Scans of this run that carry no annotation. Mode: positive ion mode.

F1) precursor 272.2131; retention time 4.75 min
major (above 15% of base peak)	270.189 / 184.077 / 159.070 / 175.064 / 185.086 / 186.055 / 160.073 / 161.073 / 172.079 / 173.083
minor (below 15%)	147.067 / 188.070 / 194.092 / 168.077

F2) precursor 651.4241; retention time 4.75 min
major (above 15% of base peak)	153.129 / 171.140 / 135.121
minor (below 15%)	154.133 / 136.121 / 172.138 / 111.121 / 129.057 / 112.052 / 239.091 / 257.105 / 201.077 / 189.151 / 137.060

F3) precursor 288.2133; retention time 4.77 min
major (above 15% of base peak)	175.065 / 188.072 / 286.185 / 186.057 / 147.070
minor (below 15%)	176.068 / 146.061 / 189.077 / 202.087 / 174.056 / 187.059

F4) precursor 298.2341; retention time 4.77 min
major (above 15% of base peak)	159.070 / 172.078 / 173.083
minor (below 15%)	160.073 / 184.077 / 186.093 / 296.201 / 198.093 / 199.099 / 158.061 / 145.055 / 200.103 / 175.066 / 185.084

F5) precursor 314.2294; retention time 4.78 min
major (above 15% of base peak)	159.070 / 172.077 / 184.077 / 175.064 / 198.092 / 174.057 / 160.075 / 158.060 / 188.071 / 176.068 / 162.054
minor (below 15%)	196.075 / 212.107 / 186.090

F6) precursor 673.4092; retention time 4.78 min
major (above 15% of base peak)	315.108 / 381.262 / 333.118 / 382.270 / 527.321 / 383.261 / 503.247 / 288.194 / 123.072 / 542.561 / 311.315
minor (below 15%)	358.093 / 528.323 / 369.288

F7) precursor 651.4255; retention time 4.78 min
major (above 15% of base peak)	153.129 / 171.140 / 135.118 / 189.152
minor (below 15%)	239.097 / 154.137 / 172.141 / 153.058 / 129.059 / 257.104 / 275.116 / 171.066 / 293.126 / 107.078

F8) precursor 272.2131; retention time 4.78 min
major (above 15% of base peak)	270.186 / 159.067 / 172.081 / 184.075 / 175.067 / 186.090 / 160.073 / 185.083
minor (below 15%)	97.072 / 174.054 / 189.074 / 188.075 / 211.145 / 202.103

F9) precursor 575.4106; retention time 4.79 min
major (above 15% of base peak)	288.198 / 286.185 / 289.203
minor (below 15%)	287.186 / 290.198 / 298.218 / 314.215

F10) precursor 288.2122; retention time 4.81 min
major (above 15% of base peak)	175.065 / 286.186 / 186.057 / 188.073
minor (below 15%)	147.069 / 176.068 / 187.060 / 146.062 / 189.078 / 202.088 / 174.057 / 159.069 / 200.074 / 172.079

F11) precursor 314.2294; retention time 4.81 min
major (above 15% of base peak)	159.069 / 172.077 / 175.064 / 188.072 / 184.077 / 198.093 / 158.063 / 162.057
minor (below 15%)	160.075 / 296.204 / 216.103 / 173.080 / 146.060 / 174.057

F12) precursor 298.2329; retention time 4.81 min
major (above 15% of base peak)	159.070 / 172.077 / 296.204 / 210.091 / 184.079 / 160.071 / 173.084
minor (below 15%)	186.088 / 196.076 / 185.084 / 211.098 / 198.093 / 183.071 / 158.065

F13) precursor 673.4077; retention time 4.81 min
major (above 15% of base peak)	381.264 / 315.107 / 527.323 / 503.243 / 211.130 / 382.269 / 333.120
minor (below 15%)	288.204 / 528.321 / 203.028 / 256.296 / 260.178 / 129.054 / 383.269

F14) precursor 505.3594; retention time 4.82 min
major (above 15% of base peak)	153.128 / 171.141 / 154.128 / 135.120
minor (below 15%)	81.064 / 326.234 / 327.052 / 101.062 / 125.135 / 163.151 / 71.086 / 111.123 / 172.147 / 288.201

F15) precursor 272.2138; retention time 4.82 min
major (above 15% of base peak)	270.184 / 159.069 / 184.076 / 175.065 / 185.093 / 186.073 / 172.071
minor (below 15%)	130.070 / 143.079 / 187.099 / 188.087 / 198.082 / 160.054 / 161.054

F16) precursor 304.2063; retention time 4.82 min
major (above 15% of base peak)	302.212 / 175.063 / 159.067 / 214.121 / 158.062 / 188.074
minor (below 15%)	162.054 / 172.081 / 202.082 / 118.068 / 160.076 / 186.087 / 200.105 / 301.230

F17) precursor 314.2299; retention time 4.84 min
major (above 15% of base peak)	159.069 / 175.065 / 172.078 / 188.072 / 158.061 / 198.092 / 184.078 / 146.061 / 160.074 / 296.202 / 162.058 / 216.102 / 174.058
minor (below 15%)	176.070

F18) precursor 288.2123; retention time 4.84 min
major (above 15% of base peak)	286.184 / 186.057 / 175.065 / 188.071
minor (below 15%)	146.061 / 147.068 / 202.087 / 176.069 / 174.056 / 187.058 / 189.078 / 159.068 / 200.074 / 201.078

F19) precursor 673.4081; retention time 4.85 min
major (above 15% of base peak)	381.261 / 315.105 / 527.318 / 316.113 / 357.193 / 503.255 / 382.266 / 333.119 / 528.314
minor (below 15%)	211.134 / 169.049 / 253.102 / 336.107 / 85.031

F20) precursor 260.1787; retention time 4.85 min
major (above 15% of base peak)	175.065 / 188.069 / 146.060
minor (below 15%)	176.068 / 148.058 / 189.072 / 258.151 / 183.073 / 186.070 / 159.062 / 202.121 / 245.154 / 187.105 / 162.059

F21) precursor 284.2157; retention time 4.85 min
major (above 15% of base peak)	186.057 / 175.065
minor (below 15%)	146.062 / 188.071 / 200.073 / 174.057 / 202.088 / 201.082 / 172.077 / 159.071 / 187.059 / 198.093 / 147.069 / 189.078

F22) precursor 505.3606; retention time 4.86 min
major (above 15% of base peak)	153.128 / 171.141 / 154.133 / 97.066 / 135.118
minor (below 15%)	107.089 / 108.094 / 83.085 / 128.100 / 95.092 / 109.107 / 69.074 / 230.036 / 333.166

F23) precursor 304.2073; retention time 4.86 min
major (above 15% of base peak)	302.214 / 175.067 / 159.069
minor (below 15%)	186.090 / 188.069 / 162.063 / 202.086 / 286.183 / 301.242 / 147.069 / 163.058 / 245.124 / 256.122 / 178.055

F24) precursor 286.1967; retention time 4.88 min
major (above 15% of base peak)	186.058 / 175.065
minor (below 15%)	188.072 / 187.059 / 146.061 / 200.073 / 202.089 / 174.057 / 201.078 / 147.068 / 189.078 / 176.069 / 214.088

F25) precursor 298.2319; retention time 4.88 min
major (above 15% of base peak)	159.069 / 172.075 / 184.077 / 185.084 / 296.200 / 198.091
minor (below 15%)	173.081 / 186.094 / 160.071 / 210.097 / 183.073 / 168.081 / 175.061 / 212.109

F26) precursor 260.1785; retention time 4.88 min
major (above 15% of base peak)	175.064 / 188.073 / 146.061
minor (below 15%)	161.054 / 147.073 / 189.077 / 130.070 / 258.151 / 186.051 / 159.073 / 162.058 / 174.054 / 200.069 / 176.061

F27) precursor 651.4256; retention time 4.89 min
major (above 15% of base peak)	153.129 / 171.140 / 135.121
minor (below 15%)	239.093 / 189.148 / 154.131 / 293.124 / 172.138 / 153.060 / 275.114 / 201.078 / 167.070 / 83.085 / 190.151

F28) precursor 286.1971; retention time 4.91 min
major (above 15% of base peak)	186.058 / 175.064 / 188.070
minor (below 15%)	146.062 / 187.059 / 200.072 / 147.069 / 201.079 / 174.057 / 202.089 / 176.069 / 189.077 / 214.088

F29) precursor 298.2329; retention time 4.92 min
major (above 15% of base peak)	159.070 / 184.078 / 172.078 / 185.083 / 186.092 / 296.207
minor (below 15%)	198.094 / 210.092 / 160.071 / 188.076 / 211.102 / 173.083 / 175.062 / 183.067

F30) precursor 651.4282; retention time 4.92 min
major (above 15% of base peak)	153.129 / 171.139 / 135.118
minor (below 15%)	239.093 / 293.125 / 154.133 / 189.149 / 172.143 / 111.048 / 85.030 / 275.111 / 257.102 / 201.077 / 153.055

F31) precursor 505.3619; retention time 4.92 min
major (above 15% of base peak)	153.128 / 171.140 / 135.116
minor (below 15%)	154.133 / 95.087 / 172.142 / 189.151 / 294.302 / 235.172 / 96.095 / 107.089 / 125.138 / 109.103 / 328.956

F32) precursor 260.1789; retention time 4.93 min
major (above 15% of base peak)	175.065 / 176.067 / 188.076 / 147.062 / 159.062 / 186.060 / 201.098
minor (below 15%)	189.072 / 215.090 / 146.060 / 200.114 / 172.084 / 177.069

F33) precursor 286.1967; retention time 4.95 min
major (above 15% of base peak)	186.058 / 175.064 / 188.071 / 146.061
minor (below 15%)	187.060 / 147.069 / 176.068 / 174.056 / 202.088 / 200.073 / 201.078 / 189.079 / 184.077

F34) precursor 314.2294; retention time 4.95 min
major (above 15% of base peak)	175.065 / 159.070 / 188.073 / 174.056 / 146.062 / 198.092 / 312.227 / 184.076 / 172.076 / 189.078 / 176.070 / 160.073
minor (below 15%)	162.054 / 158.063

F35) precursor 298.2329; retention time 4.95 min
major (above 15% of base peak)	159.070 / 184.078 / 172.077 / 185.085 / 186.092
minor (below 15%)	296.201 / 168.085 / 210.092 / 173.087 / 158.061 / 198.090 / 199.100 / 211.098 / 187.089

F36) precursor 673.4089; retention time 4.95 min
major (above 15% of base peak)	381.260 / 315.111 / 527.322 / 211.137 / 333.113 / 503.251 / 382.277 / 528.311
minor (below 15%)	529.336 / 316.113 / 357.177 / 98.060 / 212.128 / 260.157

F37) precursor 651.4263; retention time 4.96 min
major (above 15% of base peak)	153.129 / 171.139 / 135.119
minor (below 15%)	293.122 / 189.150 / 111.043 / 172.143 / 239.092 / 163.152 / 85.031 / 199.168 / 275.112 / 154.134 / 136.126

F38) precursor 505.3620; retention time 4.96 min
major (above 15% of base peak)	153.128 / 171.140 / 135.117
minor (below 15%)	97.064 / 95.091 / 107.089 / 136.121 / 109.105 / 172.145 / 111.110 / 71.049 / 191.049 / 93.070 / 83.096

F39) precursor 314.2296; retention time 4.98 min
major (above 15% of base peak)	175.064 / 188.073 / 146.062 / 159.069 / 312.231 / 172.078 / 174.056
minor (below 15%)	198.093 / 176.067 / 184.077 / 189.078 / 147.069 / 186.061 / 162.056

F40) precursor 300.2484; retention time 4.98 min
major (above 15% of base peak)	298.220 / 159.070 / 172.077 / 184.078 / 185.083
minor (below 15%)	186.089 / 160.074 / 173.083 / 168.084 / 198.091

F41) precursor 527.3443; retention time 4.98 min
major (above 15% of base peak)	357.188 / 381.262 / 211.131 / 212.130
minor (below 15%)	187.059 / 382.273 / 358.194 / 152.106 / 183.099 / 175.065 / 258.150 / 353.129 / 359.186 / 451.798

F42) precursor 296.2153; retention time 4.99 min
major (above 15% of base peak)	184.077 / 159.069 / 185.085 / 172.078 / 198.092
minor (below 15%)	168.083 / 186.092 / 210.090 / 199.098 / 160.071 / 212.113 / 158.058 / 173.087 / 211.095

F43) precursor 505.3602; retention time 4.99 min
major (above 15% of base peak)	153.130 / 171.139 / 135.120
minor (below 15%)	154.129 / 107.089 / 97.068 / 172.142 / 95.085 / 111.116 / 102.935

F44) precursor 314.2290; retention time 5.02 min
major (above 15% of base peak)	175.064 / 159.070 / 188.072 / 312.232 / 146.062 / 172.078 / 198.092
minor (below 15%)	189.078 / 162.057 / 174.056 / 147.067 / 184.079 / 176.068 / 185.084

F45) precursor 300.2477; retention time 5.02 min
major (above 15% of base peak)	298.219 / 159.069 / 184.077 / 172.078 / 185.084
minor (below 15%)	186.090 / 160.075 / 173.080 / 198.093 / 168.080 / 199.095 / 187.094

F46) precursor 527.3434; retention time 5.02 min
major (above 15% of base peak)	381.263 / 357.187 / 211.134 / 187.062
minor (below 15%)	169.050 / 358.185 / 213.169 / 212.142 / 479.245 / 130.157 / 221.105 / 209.085 / 212.063 / 214.101

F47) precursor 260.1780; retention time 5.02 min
major (above 15% of base peak)	175.067 / 146.063 / 188.071 / 147.063 / 176.071 / 203.092 / 186.057 / 258.156 / 257.307
minor (below 15%)	187.106 / 201.116 / 128.057 / 202.166 / 189.092

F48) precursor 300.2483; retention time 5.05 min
major (above 15% of base peak)	298.220 / 159.071 / 184.079 / 172.076 / 185.085
minor (below 15%)	186.092 / 173.084 / 198.093 / 160.073 / 168.081 / 199.095 / 175.062

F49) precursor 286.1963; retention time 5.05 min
major (above 15% of base peak)	186.057 / 175.066 / 188.072 / 146.063 / 147.070
minor (below 15%)	200.069 / 187.059 / 174.057 / 201.080 / 202.089 / 189.075 / 172.077 / 176.065 / 196.077

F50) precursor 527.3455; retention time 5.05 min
major (above 15% of base peak)	381.265 / 357.189 / 211.132 / 358.186
minor (below 15%)	187.056 / 212.138 / 382.260 / 379.239 / 169.046 / 317.134 / 229.138 / 185.080 / 213.141 / 291.108

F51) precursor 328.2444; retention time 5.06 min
major (above 15% of base peak)	326.249 / 172.077 / 159.070 / 160.072 / 173.086 / 310.218
minor (below 15%)	184.082 / 188.070 / 186.091 / 190.033 / 158.062 / 196.086 / 175.065 / 240.147

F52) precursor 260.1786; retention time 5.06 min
major (above 15% of base peak)	175.063 / 147.069 / 188.077 / 176.074 / 189.072 / 146.065 / 174.054 / 186.062 / 202.085 / 257.307 / 162.067 / 160.069 / 217.152 / 232.119

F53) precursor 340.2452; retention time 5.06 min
major (above 15% of base peak)	198.091 / 186.057 / 184.078 / 162.059 / 159.071 / 222.096 / 196.077 / 172.072 / 146.034 / 187.053 / 242.126 / 156.089 / 185.086 / 224.106

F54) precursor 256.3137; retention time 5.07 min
major (above 15% of base peak)	188.066 / 186.052 / 199.070 / 146.068 / 163.148 / 175.065 / 143.079

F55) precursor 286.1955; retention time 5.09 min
major (above 15% of base peak)	186.057 / 175.064 / 188.071 / 146.066 / 200.073
minor (below 15%)	202.088 / 176.071 / 147.064 / 187.058 / 174.052 / 189.080 / 201.074 / 184.074 / 159.067

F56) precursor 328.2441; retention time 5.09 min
major (above 15% of base peak)	326.249 / 172.077 / 159.071
minor (below 15%)	173.085 / 198.090 / 160.073 / 175.060 / 325.242 / 186.089 / 184.074 / 188.078 / 210.100 / 230.113 / 176.138

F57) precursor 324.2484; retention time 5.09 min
major (above 15% of base peak)	172.076 / 159.069 / 184.078 / 198.092 / 199.097 / 185.083 / 213.110 / 183.069
minor (below 15%)	200.105 / 161.110 / 160.075 / 255.124 / 178.035 / 175.133

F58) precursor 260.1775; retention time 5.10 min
major (above 15% of base peak)	175.066 / 147.067 / 186.055 / 176.076 / 190.075
minor (below 15%)	258.150 / 162.058 / 240.141 / 146.064 / 202.076 / 161.103 / 134.062 / 159.071 / 163.067

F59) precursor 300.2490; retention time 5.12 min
major (above 15% of base peak)	298.220 / 159.070 / 184.078 / 172.078 / 185.084
minor (below 15%)	186.091 / 173.085 / 160.074 / 168.082 / 198.094

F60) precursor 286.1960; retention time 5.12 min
major (above 15% of base peak)	186.057 / 175.064 / 188.072 / 147.072
minor (below 15%)	187.058 / 146.064 / 202.091 / 174.058 / 176.069 / 159.070 / 200.075 / 162.061 / 201.081 / 132.047

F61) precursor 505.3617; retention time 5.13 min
major (above 15% of base peak)	153.129 / 171.140 / 135.118
minor (below 15%)	154.132 / 172.142 / 95.085 / 111.121 / 107.088 / 93.070 / 97.069 / 101.062

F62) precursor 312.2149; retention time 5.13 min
major (above 15% of base peak)	175.064 / 188.071 / 174.056 / 184.077 / 159.067 / 146.064 / 198.093 / 245.104
minor (below 15%)	147.067 / 189.078 / 160.075 / 227.097 / 202.089 / 212.101

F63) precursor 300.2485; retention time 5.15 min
major (above 15% of base peak)	159.069 / 172.077 / 298.217 / 184.075
minor (below 15%)	173.084 / 185.084 / 186.088 / 160.074 / 158.061 / 145.051 / 198.089 / 161.078 / 168.081 / 214.121

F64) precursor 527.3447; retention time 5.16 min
major (above 15% of base peak)	211.131 / 381.260 / 357.193 / 358.197 / 382.264
minor (below 15%)	187.058 / 212.135 / 411.215 / 169.049 / 477.683 / 383.266 / 273.040 / 311.113 / 186.140

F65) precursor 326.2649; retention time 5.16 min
major (above 15% of base peak)	324.233 / 172.077 / 159.069 / 198.092 / 184.079 / 173.083
minor (below 15%)	160.075 / 199.098 / 183.070 / 185.084 / 158.061 / 144.050 / 186.093 / 214.125

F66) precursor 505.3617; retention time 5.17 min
major (above 15% of base peak)	153.130 / 171.139 / 135.118
minor (below 15%)	111.115 / 97.065 / 154.131 / 95.086 / 172.139 / 136.123 / 69.073 / 109.102 / 107.086 / 85.025 / 189.148

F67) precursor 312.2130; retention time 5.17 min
major (above 15% of base peak)	188.069 / 175.064 / 174.056 / 146.060 / 186.054 / 176.065 / 170.097
minor (below 15%)	198.090 / 245.102 / 184.077 / 202.085 / 227.101 / 199.065 / 224.110

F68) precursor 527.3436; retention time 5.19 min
major (above 15% of base peak)	357.190 / 381.261 / 211.133 / 169.047 / 382.264 / 358.192
minor (below 15%)	187.063 / 212.134 / 260.167 / 339.173 / 227.203 / 281.114 / 153.128 / 227.097

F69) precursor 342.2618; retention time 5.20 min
major (above 15% of base peak)	159.070 / 340.230 / 172.075 / 184.076 / 175.067 / 198.095 / 212.109 / 238.120 / 324.233 / 158.064 / 162.057 / 176.070 / 228.136 / 252.142

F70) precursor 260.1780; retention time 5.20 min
major (above 15% of base peak)	175.061 / 147.074 / 258.146 / 188.075 / 146.064 / 158.067 / 163.067
minor (below 15%)	133.045 / 134.062 / 186.061 / 173.089 / 216.101

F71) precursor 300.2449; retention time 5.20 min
major (above 15% of base peak)	298.217 / 172.077 / 159.069 / 186.062 / 184.079 / 185.087
minor (below 15%)	298.346 / 175.060 / 132.084 / 146.052 / 168.072 / 254.839 / 187.097 / 215.090

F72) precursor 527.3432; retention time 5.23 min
major (above 15% of base peak)	381.262 / 357.191 / 211.132 / 382.268
minor (below 15%)	358.197 / 212.133 / 153.127 / 187.062 / 412.272 / 169.052 / 383.287 / 179.145 / 197.096 / 229.060

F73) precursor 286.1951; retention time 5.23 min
major (above 15% of base peak)	186.056 / 175.065 / 188.073 / 147.071 / 146.064
minor (below 15%)	201.080 / 200.076 / 189.076 / 133.045 / 187.062 / 202.086 / 183.073 / 159.076 / 176.065

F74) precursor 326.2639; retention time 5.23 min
major (above 15% of base peak)	324.235 / 172.079 / 159.069 / 184.077 / 198.094 / 173.083
minor (below 15%)	185.084 / 160.075 / 186.092 / 183.069 / 199.101 / 210.096 / 175.062 / 197.081

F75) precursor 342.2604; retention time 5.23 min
major (above 15% of base peak)	159.070 / 172.077 / 340.224 / 158.060 / 184.077 / 324.232 / 175.067 / 198.097 / 238.127 / 173.084 / 210.090 / 186.087 / 244.130 / 160.072

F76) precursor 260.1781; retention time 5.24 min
major (above 15% of base peak)	175.062 / 147.069 / 176.065 / 258.152 / 188.066 / 146.068 / 131.075 / 256.173 / 133.052 / 189.081 / 148.062 / 186.055
minor (below 15%)	137.074 / 162.059

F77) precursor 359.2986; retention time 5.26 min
major (above 15% of base peak)	135.119 / 153.127 / 171.140 / 95.083 / 97.063 / 69.072 / 109.103 / 154.134
minor (below 15%)	81.068 / 136.121 / 107.086 / 111.082 / 93.073 / 133.104

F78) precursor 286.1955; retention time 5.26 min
major (above 15% of base peak)	186.056 / 175.063 / 188.072 / 146.062 / 147.066
minor (below 15%)	187.059 / 176.070 / 200.075 / 202.088 / 174.054 / 201.080 / 192.064 / 190.086 / 130.067

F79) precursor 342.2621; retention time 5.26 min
major (above 15% of base peak)	159.070 / 172.081 / 198.095 / 340.222 / 183.071 / 158.059 / 196.074
minor (below 15%)	160.072 / 162.056 / 242.119 / 176.072 / 244.134 / 325.244 / 200.108

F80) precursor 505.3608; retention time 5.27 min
major (above 15% of base peak)	153.130 / 171.140 / 135.118
minor (below 15%)	154.131 / 172.141 / 107.089 / 136.123 / 95.086 / 109.104 / 97.066 / 111.118 / 93.071 / 85.030

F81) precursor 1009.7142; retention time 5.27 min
major (above 15% of base peak)	171.140 / 153.129 / 189.149
minor (below 15%)	359.280 / 341.269 / 293.125 / 172.143 / 135.118 / 154.131 / 257.104 / 239.093 / 190.153 / 275.113 / 147.068

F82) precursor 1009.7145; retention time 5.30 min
major (above 15% of base peak)	171.141 / 153.129 / 189.150
minor (below 15%)	359.280 / 293.124 / 341.270 / 172.143 / 135.118 / 239.092 / 275.110 / 154.131 / 129.056 / 147.067 / 111.044

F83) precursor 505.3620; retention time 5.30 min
major (above 15% of base peak)	153.128 / 171.140 / 135.119
minor (below 15%)	154.133 / 97.067 / 172.143 / 107.088 / 136.122 / 111.117 / 109.103 / 95.085 / 115.079 / 163.156 / 93.071

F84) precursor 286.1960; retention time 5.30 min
major (above 15% of base peak)	175.063 / 186.057 / 188.072 / 147.069 / 146.061 / 174.057 / 187.062
minor (below 15%)	159.070 / 189.074 / 202.084 / 176.067 / 172.084 / 214.091 / 162.051

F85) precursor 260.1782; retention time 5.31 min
major (above 15% of base peak)	175.064 / 188.071 / 147.071 / 171.065
minor (below 15%)	187.062 / 146.063 / 189.085 / 173.080 / 186.052 / 104.050 / 202.093 / 176.070 / 119.081 / 159.062

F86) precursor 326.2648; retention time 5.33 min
major (above 15% of base peak)	172.077 / 324.235 / 159.067 / 184.078 / 198.093
minor (below 15%)	186.088 / 199.095 / 160.074 / 214.119 / 284.727 / 146.052 / 215.137 / 173.086 / 215.062

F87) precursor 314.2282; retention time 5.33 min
major (above 15% of base peak)	170.096 / 175.064 / 188.075 / 186.060 / 174.055 / 312.212 / 198.091 / 159.067 / 189.075 / 176.072 / 120.049 / 172.083 / 210.093 / 147.073

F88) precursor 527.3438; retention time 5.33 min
major (above 15% of base peak)	357.190 / 381.270 / 211.131 / 411.206 / 171.143 / 270.197
minor (below 15%)	153.136 / 358.200 / 258.187 / 72.018 / 382.272 / 187.059 / 161.079 / 169.050

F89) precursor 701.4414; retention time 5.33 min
major (above 15% of base peak)	315.108 / 409.294 / 410.296 / 555.345 / 333.109 / 503.251 / 211.131
minor (below 15%)	357.183 / 316.112 / 375.253 / 204.019 / 75.046 / 187.062 / 388.279

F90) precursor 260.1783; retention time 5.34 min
major (above 15% of base peak)	175.065 / 146.055 / 188.072 / 147.065 / 186.061
minor (below 15%)	176.070 / 158.066 / 242.815 / 148.093 / 168.086 / 214.119 / 187.018 / 133.045 / 174.047

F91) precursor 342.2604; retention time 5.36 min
major (above 15% of base peak)	159.069 / 175.065 / 200.109 / 324.240 / 188.074 / 172.080 / 254.158 / 158.059 / 176.070
minor (below 15%)	325.236 / 174.054 / 160.075 / 199.101 / 146.062

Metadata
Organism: Pseudomonas aeruginosa
Mass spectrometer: microTOF LC
Preparation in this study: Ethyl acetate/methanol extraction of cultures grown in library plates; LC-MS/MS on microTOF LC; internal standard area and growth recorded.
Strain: PA14
Genotype: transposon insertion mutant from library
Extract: ethyl acetate/methanol
Project: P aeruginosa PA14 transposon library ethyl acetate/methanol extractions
